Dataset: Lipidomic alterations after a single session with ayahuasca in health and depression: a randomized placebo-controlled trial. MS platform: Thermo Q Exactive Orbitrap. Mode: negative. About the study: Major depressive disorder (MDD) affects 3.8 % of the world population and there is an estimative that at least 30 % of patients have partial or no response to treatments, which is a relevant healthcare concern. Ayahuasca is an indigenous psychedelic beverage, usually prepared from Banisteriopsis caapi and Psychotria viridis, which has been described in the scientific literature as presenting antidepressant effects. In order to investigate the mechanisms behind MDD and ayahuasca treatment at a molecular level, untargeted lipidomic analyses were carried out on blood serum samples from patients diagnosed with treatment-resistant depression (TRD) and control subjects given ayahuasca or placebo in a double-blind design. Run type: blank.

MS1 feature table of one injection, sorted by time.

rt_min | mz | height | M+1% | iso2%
4.74 | 361.187 | 6.2e4 | - | -
4.74 | 183.033 | 6.1e4 | - | -
4.75 | 227.093 | 7.0e4 | - | -
4.75 | 391.315 | 6.8e4 | - | -
4.76 | 197.963 | 1.7e5 | - | -
4.77 | 213.113 | 7.1e4 | - | -
4.77 | 157.994 | 7.0e4 | - | -
4.77 | 245.103 | 6.6e4 | - | -
4.77 | 189.008 | 6.4e4 | - | -
4.77 | 193.087 | 6.0e4 | - | -
4.79 | 148.970 | 3.1e5 | - | -
4.79 | 140.913 | 1.1e5 | - | -
4.79 | 255.124 | 7.3e4 | - | -
4.79 | 299.186 | 6.9e4 | - | -
4.79 | 410.162 | 6.5e4 | - | -
4.79 | 396.146 | 6.3e4 | - | -
4.80 | 256.958 | 7.0e4 | - | -
4.80 | 345.192 | 6.9e4 | - | -
4.80 | 358.951 | 6.7e4 | - | -
4.80 | 359.208 | 6.6e4 | - | -
4.80 | 127.997 | 6.5e4 | - | -
4.81 | 141.011 | 2.4e5 | - | -
4.81 | 371.171 | 8.8e4 | - | -
4.81 | 149.009 | 6.1e4 | - | -
4.82 | 217.087 | 1.3e5 | - | -
4.82 | 341.196 | 6.7e4 | - | -
4.83 | 319.034 | 7.0e4 | - | -
4.83 | 415.233 | 6.8e4 | - | -
4.83 | 249.150 | 6.5e4 | - | -
4.85 | 227.092 | 6.2e4 | - | -
4.86 | 246.994 | 9.6e4 | - | -
4.87 | 494.342 | 8.3e4 | - | -
4.87 | 197.020 | 7.0e4 | - | -
4.87 | 435.861 | 7.0e4 | - | -
4.87 | 225.150 | 6.5e4 | - | -
4.87 | 320.997 | 6.4e4 | - | -
4.88 | 816.577 | 2.9e5 | - | -
4.88 | 271.228 | 1.0e5 | - | -
4.88 | 369.301 | 6.1e4 | - | -
4.90 | 125.900 | 9.2e4 | - | -
4.90 | 451.875 | 7.1e4 | - | -
4.90 | 431.228 | 7.1e4 | - | -
4.90 | 197.118 | 6.9e4 | - | -
4.90 | 214.190 | 6.8e4 | - | -
4.90 | 294.179 | 6.7e4 | - | -
4.91 | 141.011 | 2.5e5 | - | -
4.91 | 146.960 | 1.2e5 | - | -
4.91 | 270.252 | 9.8e4 | - | -
4.91 | 251.148 | 7.7e4 | - | -
4.91 | 490.873 | 7.7e4 | - | -
4.91 | 418.968 | 7.5e4 | - | -
4.91 | 453.289 | 6.7e4 | - | -
4.91 | 141.026 | 6.5e4 | - | -
4.92 | 141.061 | 1.3e5 | - | -
4.92 | 428.915 | 7.4e4 | - | -
4.92 | 111.020 | 7.1e4 | - | -
4.93 | 567.225 | 8.3e4 | - | -
4.93 | 343.037 | 7.5e4 | - | -
4.93 | 469.310 | 6.5e4 | - | -
4.95 | 285.271 | 6.2e4 | - | -
4.96 | 333.156 | 7.0e4 | - | -
4.97 | 241.181 | 1.0e5 | - | -
4.97 | 412.874 | 7.6e4 | - | -
4.97 | 206.980 | 6.2e4 | - | -
4.98 | 183.005 | 9.5e4 | - | -
5.00 | 113.025 | 6.5e4 | - | -
5.01 | 201.077 | 9.4e4 | - | -
5.01 | 391.306 | 8.7e4 | - | -
5.02 | 494.899 | 8.6e4 | - | -
5.03 | 173.046 | 1.0e5 | - | -
5.03 | 226.145 | 7.0e4 | - | -
5.03 | 128.005 | 6.9e4 | - | -
5.03 | 313.239 | 6.6e4 | - | -
5.03 | 211.931 | 6.4e4 | - | -
5.05 | 285.207 | 9.9e4 | - | -
5.05 | 223.798 | 7.2e4 | - | -
5.05 | 347.171 | 6.7e4 | - | -
5.05 | 167.071 | 6.2e4 | - | -
5.06 | 490.873 | 9.3e4 | - | -
5.06 | 375.166 | 6.4e4 | - | -
5.06 | 451.876 | 6.1e4 | - | -
5.07 | 146.960 | 1.2e5 | - | -
5.07 | 217.091 | 8.8e4 | - | -
5.07 | 428.915 | 7.3e4 | - | -
5.07 | 245.103 | 6.1e4 | - | -
5.08 | 154.015 | 1.1e5 | - | -
5.08 | 424.856 | 7.5e4 | - | -
5.08 | 165.041 | 7.3e4 | - | -
5.08 | 389.182 | 6.8e4 | - | -
5.08 | 171.066 | 6.7e4 | - | -
5.08 | 332.884 | 6.2e4 | - | -
5.09 | 216.919 | 1.3e5 | - | -
5.09 | 389.076 | 7.7e4 | - | -
5.11 | 129.019 | 9.8e4 | - | -
5.11 | 123.056 | 8.6e4 | - | -
5.11 | 407.265 | 7.2e4 | - | -
5.11 | 435.861 | 7.2e4 | - | -
5.12 | 141.011 | 2.8e5 | - | -
5.12 | 127.076 | 9.8e4 | - | -
5.12 | 117.056 | 8.3e4 | - | -
5.12 | 251.148 | 7.9e4 | - | -
5.12 | 157.994 | 6.8e4 | - | -
5.13 | 142.910 | 8.8e4 | - | -
5.14 | 155.108 | 7.5e4 | - | -
5.16 | 361.187 | 9.3e4 | - | -
5.16 | 377.182 | 7.5e4 | - | -
5.16 | 161.046 | 7.4e4 | - | -
5.17 | 375.185 | 2.4e5 | - | -
5.17 | 153.092 | 6.1e4 | - | -
5.18 | 469.310 | 8.4e4 | - | -
5.18 | 223.798 | 7.9e4 | - | -
5.18 | 253.145 | 6.7e4 | - | -
5.18 | 188.972 | 6.6e4 | - | -
5.18 | 221.800 | 6.5e4 | - | -
5.18 | 116.080 | 6.4e4 | - | -
5.19 | 140.974 | 1.1e5 | - | -
5.19 | 344.999 | 9.3e4 | - | -
5.19 | 225.113 | 8.1e4 | - | -
5.19 | 508.813 | 7.8e4 | - | -
5.19 | 597.217 | 7.7e4 | - | -
5.19 | 149.061 | 7.3e4 | - | -
5.19 | 149.010 | 6.7e4 | - | -
5.19 | 157.036 | 6.3e4 | - | -
5.19 | 189.007 | 6.2e4 | - | -
5.21 | 375.275 | 1.5e5 | - | -
5.21 | 141.061 | 1.4e5 | - | -
5.21 | 376.891 | 7.0e4 | - | -
5.21 | 183.033 | 6.6e4 | - | -
5.22 | 365.246 | 3.6e5 | 23 | 35
5.22 | 259.155 | 6.8e4 | - | -
5.22 | 127.997 | 6.7e4 | - | -
5.22 | 256.958 | 6.1e4 | - | -
5.23 | 410.163 | 6.4e4 | - | -
5.23 | 316.925 | 6.3e4 | - | -
5.24 | 567.225 | 9.6e4 | - | -
5.24 | 216.986 | 8.9e4 | - | -
5.24 | 111.020 | 7.6e4 | - | -
5.25 | 182.046 | 7.0e4 | - | -
5.27 | 146.972 | 1.4e5 | - | -
5.27 | 219.999 | 7.9e4 | - | -
5.27 | 343.176 | 7.6e4 | - | -
5.28 | 467.286 | 2.2e5 | - | -
5.28 | 139.077 | 7.1e4 | - | -
5.28 | 223.028 | 6.6e4 | - | -
5.29 | 382.013 | 1.4e5 | - | -
5.29 | 227.129 | 9.7e4 | - | -
5.29 | 364.928 | 8.9e4 | - | -
5.29 | 176.981 | 8.5e4 | - | -
5.29 | 286.951 | 8.1e4 | - | -
5.29 | 356.977 | 7.1e4 | - | -
5.29 | 146.919 | 6.5e4 | - | -
5.30 | 279.918 | 9.8e4 | - | -
5.30 | 194.928 | 8.2e4 | - | -
5.30 | 472.918 | 6.9e4 | - | -
5.30 | 290.169 | 6.6e4 | - | -
5.32 | 141.012 | 2.6e5 | - | -
5.32 | 375.293 | 8.1e4 | - | -
5.33 | 375.185 | 1.3e5 | - | -
5.33 | 418.913 | 7.8e4 | - | -
5.33 | 331.176 | 6.1e4 | - | -
5.33 | 261.134 | 6.1e4 | - | -
5.34 | 127.997 | 8.7e4 | - | -
5.35 | 217.087 | 1.4e5 | - | -
5.35 | 333.155 | 8.5e4 | - | -
5.35 | 229.108 | 6.7e4 | - | -
5.37 | 241.181 | 9.2e4 | - | -
5.38 | 351.221 | 1.4e5 | - | -
5.40 | 136.863 | 9.4e4 | - | -
5.40 | 457.998 | 7.0e4 | - | -
5.42 | 400.998 | 2.1e5 | - | -
5.42 | 452.073 | 1.3e5 | - | -
5.42 | 387.203 | 9.2e4 | - | -
5.42 | 145.087 | 8.8e4 | - | -
5.42 | 283.192 | 8.4e4 | - | -
5.43 | 282.971 | 1.6e5 | - | -
5.43 | 430.991 | 1.1e5 | - | -
5.43 | 178.963 | 1.1e5 | - | -
5.43 | 257.103 | 9.9e4 | - | -
5.43 | 345.156 | 9.6e4 | - | -
5.43 | 327.254 | 9.1e4 | - | -
5.43 | 215.165 | 8.5e4 | - | -
5.43 | 378.059 | 8.2e4 | - | -
5.43 | 294.179 | 7.9e4 | - | -
5.43 | 298.157 | 7.5e4 | - | -
5.43 | 165.041 | 7.0e4 | - | -
5.44 | 280.974 | 3.7e5 | - | -
5.44 | 115.921 | 3.4e5 | - | -
5.44 | 267.233 | 1.6e5 | - | -
5.44 | 265.148 | 1.6e5 | - | -
5.44 | 216.989 | 1.5e5 | - | -
5.44 | 140.972 | 1.5e5 | - | -
5.44 | 224.993 | 1.4e5 | - | -
5.44 | 216.917 | 1.4e5 | - | -
5.44 | 372.275 | 1.3e5 | - | -
5.44 | 393.269 | 1.3e5 | - | -
5.44 | 313.165 | 1.3e5 | - | -
5.44 | 431.229 | 1.2e5 | - | -
5.44 | 318.037 | 1.1e5 | - | -
5.44 | 287.045 | 1.0e5 | - | -
5.44 | 329.160 | 9.5e4 | - | -
